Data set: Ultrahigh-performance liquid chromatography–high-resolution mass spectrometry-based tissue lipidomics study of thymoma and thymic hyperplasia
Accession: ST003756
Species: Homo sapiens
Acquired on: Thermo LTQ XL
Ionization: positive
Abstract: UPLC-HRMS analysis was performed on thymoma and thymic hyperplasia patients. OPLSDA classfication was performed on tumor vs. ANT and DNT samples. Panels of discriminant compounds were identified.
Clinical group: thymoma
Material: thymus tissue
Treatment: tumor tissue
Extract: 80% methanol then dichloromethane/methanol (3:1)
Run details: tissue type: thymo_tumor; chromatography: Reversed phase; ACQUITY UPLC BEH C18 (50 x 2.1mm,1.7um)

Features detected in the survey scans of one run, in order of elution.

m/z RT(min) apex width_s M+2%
760.379 9.20 1.7e4 4 -
104.070 9.20 1.7e4 23 -
762.563 9.22 3.2e4 9 -
787.703 9.22 2.8e4 10 -
707.576 9.22 2.4e4 20 -
812.573 9.22 2.4e4 15 -
773.612 9.22 2.0e4 18 -
760.446 9.22 1.8e4 9 -
787.643 9.23 9.1e4 16 -
758.570 9.23 5.5e4 15 -
811.645 9.23 3.0e4 6 -
811.551 9.23 1.5e4 10 -
786.559 9.25 1.2e5 13 -
747.572 9.25 1.7e4 14 -
102.127 9.26 5.7e4 11 -
796.573 9.26 2.4e4 14 -
808.617 9.26 2.2e4 13 -
786.890 9.26 1.7e4 6 -
782.605 9.28 8.9e4 11 -
732.589 9.28 7.7e4 17 -
932.618 9.28 5.4e4 12 24
809.650 9.28 5.0e4 12 -
784.586 9.28 4.3e4 12 -
796.588 9.28 2.1e4 16 -
785.584 9.28 1.8e4 12 -
504.307 9.28 1.6e4 6 -
965.959 9.28 1.5e4 9 -
794.601 9.29 5.4e4 11 -
196.795 9.29 4.0e4 5 -
761.655 9.29 2.9e4 11 -
608.523 9.29 1.5e4 12 -
862.628 9.31 1.2e5 15 15
812.555 9.31 2.9e4 10 -
812.545 9.31 2.5e4 7 -
788.533 9.31 2.3e4 25 -
788.546 9.31 2.2e4 15 -
776.559 9.31 1.9e4 12 -
528.511 9.31 1.6e4 10 -
872.647 9.31 1.4e4 8 -
906.603 9.32 4.9e4 12 -
746.569 9.32 3.3e4 13 -
787.514 9.32 2.3e4 7 -
770.573 9.32 1.6e4 13 -
813.547 9.32 1.5e4 10 -
174.160 9.32 1.4e4 9 -
786.715 9.34 4.7e4 19 -
786.768 9.34 2.7e4 18 -
812.684 9.35 2.5e4 12 -
812.534 9.35 2.1e4 11 -
771.574 9.35 1.7e4 11 -
798.088 9.35 1.6e4 18 -
812.643 9.37 6.3e4 13 -
812.652 9.37 5.6e4 11 -
813.580 9.37 2.2e4 11 -
203.156 9.37 1.5e4 22 -
727.545 9.38 1.2e5 16 -
812.578 9.38 4.7e4 18 -
812.676 9.38 2.1e4 12 -
796.636 9.40 2.6e4 11 -
788.686 9.40 1.4e4 6 -
787.207 9.40 1.4e4 17 -
174.802 9.41 7.6e4 4 -
786.438 9.41 5.1e4 16 -
786.372 9.41 3.7e4 12 -
786.294 9.41 3.0e4 19 -
820.580 9.41 2.3e4 16 -
789.579 9.41 1.8e4 17 -
787.239 9.41 1.6e4 10 -
787.395 9.43 2.2e4 12 -
812.692 9.43 2.0e4 12 -
816.623 9.43 2.0e4 13 -
821.580 9.43 2.0e4 23 -
788.842 9.43 1.7e4 9 -
787.662 9.44 9.8e4 19 -
786.725 9.44 7.0e4 21 -
196.795 9.44 5.5e4 17 -
787.810 9.44 2.8e4 18 -
786.268 9.44 2.7e4 20 -
786.054 9.44 1.8e4 14 -
786.066 9.44 1.8e4 16 -
786.691 9.46 9.7e4 24 22
786.496 9.46 8.8e4 23 21
787.459 9.46 4.1e4 12 -
786.304 9.46 3.4e4 30 40
786.260 9.46 3.3e4 19 -
786.229 9.46 3.3e4 6 -
786.845 9.46 3.2e4 13 -
787.418 9.46 2.8e4 12 -
786.188 9.46 2.6e4 15 -
786.048 9.46 2.2e4 19 -
797.588 9.46 1.9e4 7 -
787.910 9.46 1.8e4 23 -
788.984 9.46 1.5e4 11 -
788.007 9.46 1.4e4 18 -
787.519 9.47 8.2e4 11 -
787.539 9.47 7.9e4 19 -
786.429 9.47 7.6e4 17 -
786.410 9.47 5.3e4 18 -
787.782 9.47 3.2e4 18 -
788.532 9.47 2.9e4 19 -
787.799 9.47 2.7e4 16 -
786.099 9.47 2.2e4 13 -
789.143 9.47 1.8e4 6 -
787.369 9.47 1.7e4 8 -
789.087 9.47 1.6e4 10 -
788.144 9.47 1.5e4 12 -
786.005 9.47 1.5e4 16 -
786.741 9.48 7.0e4 27 -
786.394 9.48 4.3e4 24 -
786.355 9.48 4.0e4 13 -
196.798 9.48 3.8e4 7 -
174.914 9.48 3.6e4 11 -
794.726 9.48 2.6e4 19 -
728.547 9.48 2.3e4 14 -
787.826 9.48 2.3e4 19 -
788.849 9.48 2.3e4 19 -
429.295 9.48 2.2e4 11 -
792.665 9.48 2.1e4 9 -
780.607 9.48 1.7e4 4 -
790.178 9.48 1.4e4 15 -
315.403 9.48 1.4e4 9 -
787.704 9.50 4.8e4 9 -
787.772 9.50 3.9e4 11 38
196.903 9.50 3.5e4 38 -
902.565 9.50 3.1e4 15 -
786.968 9.50 2.9e4 16 -
786.236 9.50 2.6e4 6 48
786.139 9.50 2.2e4 25 -
787.075 9.50 2.1e4 12 71
787.919 9.50 2.1e4 22 -
794.621 9.50 2.0e4 6 -
780.235 9.50 1.5e4 20 -
789.058 9.50 1.5e4 11 -
793.046 9.50 1.5e4 24 -
196.652 9.51 8.6e4 37 -
196.778 9.51 5.2e4 19 -
786.216 9.51 3.4e4 19 -
786.944 9.51 3.4e4 17 -
787.725 9.51 3.4e4 21 -
785.604 9.51 2.7e4 21 -
787.836 9.51 2.3e4 16 -
786.162 9.51 2.2e4 11 54
788.907 9.51 2.1e4 10 -
786.071 9.51 2.1e4 7 -
786.991 9.51 2.0e4 19 -
787.262 9.51 1.8e4 14 -
786.033 9.51 1.7e4 20 -
786.130 9.51 1.6e4 18 -
618.183 9.51 1.6e4 11 -
787.991 9.51 1.6e4 7 -
965.908 9.51 1.5e4 11 -
824.551 9.51 1.4e4 34 -
787.707 9.53 5.9e4 11 -
787.493 9.53 4.3e4 18 -
786.314 9.53 3.9e4 13 -
786.277 9.53 3.6e4 19 -
786.332 9.53 3.2e4 13 47
786.347 9.53 3.2e4 11 -
786.246 9.53 3.1e4 17 -
786.869 9.53 3.0e4 19 -
786.955 9.53 2.5e4 13 -
198.677 9.53 2.5e4 8 -
787.049 9.53 2.4e4 10 -
786.904 9.53 2.2e4 24 -
788.510 9.53 2.2e4 9 -
787.061 9.53 2.2e4 7 -
787.933 9.53 1.9e4 19 -
787.125 9.53 1.8e4 18 -
198.673 9.53 1.8e4 13 -
785.961 9.53 1.8e4 14 -
788.811 9.53 1.6e4 10 -
788.746 9.53 1.6e4 8 -
785.948 9.53 1.5e4 13 -
789.814 9.53 1.4e4 20 -
196.875 9.53 1.4e4 9 -
789.626 9.54 4.7e4 27 -
786.789 9.54 3.8e4 24 -
786.885 9.54 3.0e4 17 53
787.982 9.54 2.5e4 7 -
786.980 9.54 2.1e4 20 -
786.151 9.54 2.1e4 13 -
787.970 9.54 1.8e4 22 -
787.944 9.54 1.6e4 14 -
785.647 9.54 1.4e4 12 -
785.634 9.54 1.4e4 18 -
786.463 9.56 6.9e4 19 22
808.578 9.56 5.4e4 29 -
786.894 9.56 3.7e4 12 -
788.018 9.56 2.1e4 18 -
788.941 9.56 1.8e4 16 -
786.121 9.56 1.5e4 19 -
786.488 9.57 8.9e4 23 -
786.362 9.57 3.9e4 23 -
786.226 9.57 2.5e4 6 -
787.858 9.57 2.1e4 19 -
787.875 9.57 1.8e4 24 -
789.190 9.57 1.6e4 8 -
786.529 9.59 1.3e5 10 -
786.340 9.59 4.1e4 18 -
824.612 9.59 3.2e4 25 -
